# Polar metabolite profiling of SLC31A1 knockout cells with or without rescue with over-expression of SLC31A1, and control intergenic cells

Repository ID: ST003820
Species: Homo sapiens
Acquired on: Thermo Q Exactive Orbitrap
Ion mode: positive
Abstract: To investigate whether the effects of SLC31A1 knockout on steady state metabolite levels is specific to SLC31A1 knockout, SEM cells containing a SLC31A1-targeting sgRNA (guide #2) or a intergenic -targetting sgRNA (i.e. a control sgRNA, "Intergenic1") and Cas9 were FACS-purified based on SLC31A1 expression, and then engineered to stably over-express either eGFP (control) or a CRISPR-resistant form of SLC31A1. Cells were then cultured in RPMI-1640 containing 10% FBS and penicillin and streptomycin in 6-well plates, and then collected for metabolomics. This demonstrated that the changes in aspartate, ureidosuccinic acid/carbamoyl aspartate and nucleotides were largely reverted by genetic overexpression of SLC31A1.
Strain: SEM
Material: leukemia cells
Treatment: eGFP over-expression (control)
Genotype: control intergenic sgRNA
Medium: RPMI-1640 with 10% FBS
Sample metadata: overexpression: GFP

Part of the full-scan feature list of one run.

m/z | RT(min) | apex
122.071 | 4.19 | 3.2e6
139.050 | 4.21 | 3.7e6
217.104 | 4.21 | 2.8e6
73.076 | 4.27 | 7.9e6
112.087 | 4.27 | 6.7e6
337.031 | 4.27 | 4.7e6
137.082 | 4.27 | 3.2e6
98.071 | 4.27 | 3.1e6
97.076 | 4.27 | 2.8e6
113.071 | 4.27 | 2.7e6
143.081 | 4.35 | 2.2e7
136.062 | 4.40 | 2.7e7
157.061 | 4.43 | 5.6e6
117.085 | 4.53 | 2.2e7
114.066 | 4.61 | 4.0e7
129.066 | 4.64 | 3.1e7
117.085 | 4.64 | 2.8e7
111.055 | 4.64 | 7.1e6
88.076 | 4.85 | 6.9e6
130.159 | 4.90 | 7.0e6
175.110 | 5.01 | 5.6e6
111.081 | 5.01 | 2.7e6
166.086 | 5.03 | 7.3e7
120.081 | 5.03 | 4.9e7
140.107 | 5.03 | 3.0e6
176.113 | 5.06 | 7.3e7
129.105 | 5.06 | 3.8e7
128.101 | 5.06 | 3.0e6
111.081 | 5.14 | 4.7e6
158.117 | 5.17 | 3.4e7
140.107 | 5.17 | 5.4e6
220.118 | 5.27 | 1.4e7
414.006 | 5.43 | 6.4e7
809.978 | 5.43 | 7.8e6
120.081 | 5.48 | 3.7e6
124.087 | 5.48 | 3.7e6
86.096 | 5.54 | 4.1e7
353.116 | 5.54 | 2.4e7
127.050 | 5.54 | 8.2e6
309.127 | 5.54 | 5.0e6
